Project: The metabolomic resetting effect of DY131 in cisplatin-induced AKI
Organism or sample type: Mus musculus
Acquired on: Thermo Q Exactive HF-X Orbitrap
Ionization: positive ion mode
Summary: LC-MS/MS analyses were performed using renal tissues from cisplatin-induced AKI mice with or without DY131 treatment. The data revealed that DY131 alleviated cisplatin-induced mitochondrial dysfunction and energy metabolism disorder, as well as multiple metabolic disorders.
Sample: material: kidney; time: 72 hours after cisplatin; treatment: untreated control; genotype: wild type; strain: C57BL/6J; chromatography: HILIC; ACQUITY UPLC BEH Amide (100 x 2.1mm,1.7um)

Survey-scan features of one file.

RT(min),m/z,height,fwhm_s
7.87,284.1,2.7e5,6
7.87,302.1,1.7e5,6
7.87,341.0,1.1e5,5
7.87,225.2,8.1e4,9
7.87,146.1,4.6e4,42
7.87,370.1,3.3e4,7
7.87,304.0,2.6e4,9
7.87,323.2,2.3e4,10
7.87,272.1,2.2e4,4
7.87,441.1,1.6e4,6
7.89,661.1,1.4e5,5
7.89,499.0,4.0e4,4
7.89,177.1,2.4e4,7
7.89,210.1,1.8e4,15
7.89,242.2,1.5e4,8
7.89,257.1,1.3e4,6
7.90,82.1,1.0e5,4
7.90,486.1,9.8e4,6
7.90,663.1,6.7e4,5
7.90,229.1,6.6e4,8
7.90,172.1,2.8e4,21
7.90,677.1,1.8e4,5
7.92,815.1,5.9e4,5
7.92,281.0,4.8e4,7
7.92,176.0,4.5e4,7
7.92,303.0,3.1e4,7
7.92,201.0,3.1e4,13
7.92,309.2,1.4e4,10
7.93,416.9,1.9e4,6
7.95,631.1,2.0e5,4
7.95,274.1,1.3e5,6
7.95,365.1,6.0e4,11
7.95,279.0,4.0e4,5
7.95,451.2,3.2e4,6
7.95,280.2,1.9e4,9
7.95,292.0,1.6e4,7
7.97,372.1,4.7e4,8
7.97,228.2,3.4e4,8
7.97,444.1,2.4e4,5
7.97,189.0,1.8e4,16
7.98,305.1,8.9e4,6
7.98,483.0,4.6e4,5
7.98,499.0,3.8e4,4
8.00,208.2,3.2e5,29
8.00,82.1,2.5e5,8
8.00,288.3,2.1e5,28
8.00,198.1,1.1e5,12
8.00,478.1,8.3e4,4
8.00,450.0,7.5e4,6
8.00,80.0,7.0e4,67
8.00,272.2,5.5e4,8
8.00,191.1,2.7e4,7
8.00,177.1,2.5e4,9
8.01,679.1,2.6e5,4
8.01,253.1,1.1e5,6
8.01,319.2,9.9e4,7
8.01,119.1,6.5e4,6
8.01,256.3,6.1e4,12
8.01,158.1,2.9e4,20
8.03,362.0,2.0e5,11
8.03,368.0,3.7e4,5
8.03,308.2,2.1e4,5
8.04,155.0,2.5e5,6
8.04,219.1,2.4e5,6
8.04,569.1,4.6e4,5
8.04,74.1,4.5e4,44
8.04,244.0,3.1e4,11
8.04,183.1,3.1e4,7
8.04,217.1,2.2e4,6
8.04,191.1,2.1e4,10
8.06,487.1,8.0e4,4
8.06,260.1,5.9e4,6
8.06,367.0,5.5e4,6
8.06,494.2,5.2e4,6
8.06,468.1,3.0e4,6
8.06,299.1,2.2e4,7
8.06,117.1,2.1e4,18
8.07,164.0,1.5e5,9
8.07,424.1,8.0e4,6
8.07,377.1,7.3e4,6
8.07,220.0,7.2e4,7
8.07,505.1,5.1e4,4
8.07,628.1,2.0e4,6
8.09,261.2,1.1e5,5
8.09,530.8,8.4e4,4
8.09,470.2,5.4e4,6
8.09,285.1,2.5e4,6
8.09,193.0,2.1e4,8
8.11,321.1,1.2e5,8
8.11,561.2,5.3e4,5
8.11,444.0,5.2e4,6
8.11,177.1,2.1e4,5
8.11,107.1,1.9e4,24
8.12,305.1,2.9e5,5
8.12,153.1,6.5e4,5
8.12,228.2,4.1e4,12
8.12,352.1,3.6e4,4
8.12,408.2,1.8e4,6
8.14,263.1,1.4e5,6
8.14,152.1,8.7e4,92
8.14,856.1,6.7e4,6
8.14,469.1,2.7e4,7
8.15,292.1,1.5e5,6
8.15,320.1,6.9e4,6
8.15,212.0,5.8e4,6
8.15,115.1,2.7e4,7
8.15,190.1,2.2e4,7
8.17,332.2,2.6e4,6
8.17,312.1,2.2e4,6
8.18,291.1,3.0e5,6
8.18,276.1,1.6e5,5
8.18,214.0,7.1e4,7
8.18,339.0,3.3e4,5
8.20,227.0,5.1e4,6
8.20,405.0,4.3e4,6
8.20,210.1,3.2e4,11
8.20,229.1,2.9e4,6
8.20,227.2,2.5e4,5
8.20,246.1,2.5e4,7
8.20,308.2,2.0e4,6
8.21,425.0,2.5e5,7
8.21,443.0,1.3e5,5
8.21,441.0,6.1e4,5
8.21,676.1,3.1e4,4
8.23,221.0,6.3e4,7
8.23,238.0,6.1e4,4
8.24,370.1,2.9e5,6
8.24,399.1,2.0e5,10
8.24,799.1,1.1e5,4
8.24,139.1,6.9e4,48
8.26,205.1,2.4e5,6
8.26,240.1,2.3e5,16
8.28,225.2,1.0e5,38
8.28,219.1,6.5e4,6
8.29,304.1,2.9e5,15
8.29,99.0,2.7e5,12
8.29,166.0,2.4e5,7
8.29,140.0,1.7e5,12
8.29,427.1,1.1e5,6
8.29,342.0,6.6e4,12
8.29,212.2,4.9e4,9
8.29,154.1,3.5e4,32
8.31,319.2,3.5e5,6
8.31,183.4,2.8e5,8
8.31,184.8,2.6e5,7
8.31,381.0,1.7e5,4
8.31,260.2,1.4e5,6
8.31,99.1,7.6e4,15
8.31,209.2,6.2e4,26
8.34,95.1,9.0e4,118
8.34,340.0,8.9e4,15
8.34,366.1,6.4e4,11
8.34,74.1,4.9e4,12
8.35,238.1,1.2e5,5
8.37,312.0,1.4e5,3
8.38,565.0,6.6e4,4
8.38,300.2,6.3e4,7
8.38,349.1,4.7e4,11
8.40,274.2,2.3e5,6
8.40,120.1,1.5e5,16
8.40,211.0,8.4e4,18
8.40,272.1,7.2e4,5
8.40,292.0,7.2e4,3
8.40,395.1,5.7e4,4
8.41,305.1,4.7e4,7
8.43,288.3,1.5e5,7
8.43,255.1,4.1e4,8
8.45,508.0,2.0e5,5
8.45,148.1,1.8e5,109
8.45,887.1,5.5e4,3
8.45,74.1,4.0e4,8
8.45,460.0,2.8e4,6
8.45,217.1,2.4e4,49
8.45,536.2,1.9e4,15
8.46,550.0,3.2e5,4
8.46,256.1,1.8e5,9
8.46,256.3,5.2e4,34
8.46,140.1,4.6e4,48
8.46,150.1,3.5e4,17
8.46,167.1,2.7e4,28
8.48,254.0,1.3e5,5
8.48,270.2,4.4e4,10
8.48,324.2,3.0e4,8
8.48,353.2,2.7e4,7
8.48,301.1,2.6e4,5
8.49,350.1,9.6e4,6
8.49,252.2,4.4e4,72
8.49,119.1,2.7e4,14
8.51,425.0,1.8e5,7
8.51,276.2,1.4e5,5
8.51,332.1,1.1e5,7
8.51,366.1,6.2e4,4
8.51,694.7,5.2e4,6
8.51,355.0,5.2e4,4
8.51,423.1,3.0e4,5
8.51,322.1,2.1e4,9
8.52,379.0,1.7e5,6
8.52,744.1,1.2e5,4
8.52,485.1,8.6e4,6
8.52,223.1,4.5e4,9
